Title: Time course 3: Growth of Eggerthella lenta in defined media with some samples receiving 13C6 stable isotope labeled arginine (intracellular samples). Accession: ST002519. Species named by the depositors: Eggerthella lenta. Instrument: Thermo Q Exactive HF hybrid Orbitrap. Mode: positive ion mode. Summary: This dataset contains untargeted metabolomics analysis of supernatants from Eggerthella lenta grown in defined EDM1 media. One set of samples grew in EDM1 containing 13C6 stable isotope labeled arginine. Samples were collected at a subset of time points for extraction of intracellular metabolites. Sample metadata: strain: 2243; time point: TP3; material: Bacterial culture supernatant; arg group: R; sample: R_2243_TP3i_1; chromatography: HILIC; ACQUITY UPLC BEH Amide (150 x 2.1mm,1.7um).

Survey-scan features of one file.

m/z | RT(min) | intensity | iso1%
314.218 | 1.55 | 8.3e4 | -
99.969 | 1.55 | 7.1e4 | -
183.029 | 1.55 | 6.9e4 | -
141.991 | 1.56 | 9.1e4 | -
277.860 | 1.56 | 7.6e4 | -
176.144 | 1.56 | 5.2e4 | -
122.964 | 1.56 | 4.9e4 | -
214.112 | 1.57 | 2.6e5 | -
214.122 | 1.57 | 1.2e5 | -
159.027 | 1.57 | 5.6e4 | -
214.134 | 1.57 | 5.3e4 | -
362.803 | 1.57 | 5.0e4 | -
223.216 | 1.57 | 4.4e4 | -
144.972 | 1.57 | 4.4e4 | -
123.081 | 1.58 | 1.5e5 | -
328.893 | 1.58 | 9.8e4 | -
302.269 | 1.59 | 3.6e5 | -
141.965 | 1.59 | 2.8e5 | -
183.985 | 1.59 | 1.7e5 | -
221.994 | 1.59 | 8.0e4 | -
182.942 | 1.59 | 7.4e4 | -
200.075 | 1.59 | 5.5e4 | -
283.075 | 1.60 | 3.6e5 | -
136.112 | 1.60 | 3.6e5 | -
144.988 | 1.60 | 2.4e5 | -
326.378 | 1.60 | 1.8e5 | -
135.081 | 1.60 | 1.2e5 | -
182.973 | 1.60 | 1.0e5 | -
133.927 | 1.60 | 8.7e4 | -
318.908 | 1.60 | 8.5e4 | -
387.978 | 1.60 | 8.5e4 | -
231.130 | 1.60 | 8.3e4 | -
234.115 | 1.60 | 6.5e4 | -
97.973 | 1.60 | 6.2e4 | -
214.204 | 1.60 | 5.8e4 | -
314.015 | 1.60 | 5.6e4 | -
152.107 | 1.61 | 2.1e5 | -
153.091 | 1.61 | 1.9e5 | -
184.989 | 1.61 | 1.6e5 | -
125.096 | 1.61 | 1.5e5 | -
107.086 | 1.61 | 1.2e5 | -
143.126 | 1.61 | 8.5e4 | -
196.119 | 1.61 | 7.8e4 | -
218.091 | 1.61 | 6.7e4 | -
93.074 | 1.61 | 6.5e4 | -
106.050 | 1.61 | 5.6e4 | -
99.014 | 1.62 | 8.5e4 | -
81.017 | 1.62 | 5.9e4 | -
272.295 | 1.63 | 2.5e5 | -
196.161 | 1.63 | 2.2e5 | -
330.247 | 1.63 | 1.4e5 | -
152.071 | 1.63 | 1.2e5 | -
388.342 | 1.63 | 8.6e4 | -
167.082 | 1.63 | 5.8e4 | -
174.055 | 1.63 | 5.3e4 | -
75.102 | 1.63 | 5.1e4 | -
174.113 | 1.63 | 4.7e4 | -
100.932 | 1.63 | 4.0e5 | -
341.924 | 1.63 | 1.9e5 | -
226.012 | 1.63 | 1.4e5 | -
140.967 | 1.63 | 9.9e4 | -
177.112 | 1.63 | 8.5e4 | -
400.822 | 1.63 | 8.4e4 | -
303.273 | 1.63 | 8.2e4 | -
136.076 | 1.63 | 6.2e4 | -
240.181 | 1.64 | 7.2e5 | 14
212.150 | 1.64 | 4.4e5 | -
133.086 | 1.64 | 1.9e5 | -
89.071 | 1.64 | 1.6e5 | -
110.060 | 1.64 | 1.6e5 | -
159.077 | 1.64 | 1.1e5 | -
357.824 | 1.64 | 5.4e4 | -
270.316 | 1.65 | 7.7e5 | 20
74.098 | 1.65 | 4.4e5 | -
360.363 | 1.65 | 1.4e5 | -
150.059 | 1.65 | 1.1e5 | -
464.723 | 1.65 | 7.7e4 | -
208.170 | 1.65 | 6.7e4 | -
258.886 | 1.65 | 6.4e4 | -
99.055 | 1.65 | 4.6e4 | -
206.995 | 1.66 | 3.9e5 | -
196.181 | 1.66 | 2.3e5 | -
146.988 | 1.66 | 6.3e4 | -
214.146 | 1.67 | 3.3e5 | -
89.060 | 1.67 | 2.6e5 | -
197.168 | 1.67 | 1.0e5 | -
97.076 | 1.67 | 9.5e4 | -
112.112 | 1.67 | 8.6e4 | -
99.014 | 1.67 | 7.5e4 | -
347.947 | 1.67 | 6.4e4 | -
78.042 | 1.67 | 6.0e4 | -
173.079 | 1.67 | 6.0e4 | -
187.017 | 1.67 | 4.8e4 | -
168.123 | 1.68 | 6.6e5 | -
196.156 | 1.68 | 5.0e5 | -
214.972 | 1.68 | 1.9e5 | -
189.052 | 1.68 | 1.4e5 | -
89.107 | 1.68 | 6.5e4 | -
373.962 | 1.68 | 4.9e4 | -
77.999 | 1.69 | 5.2e4 | -
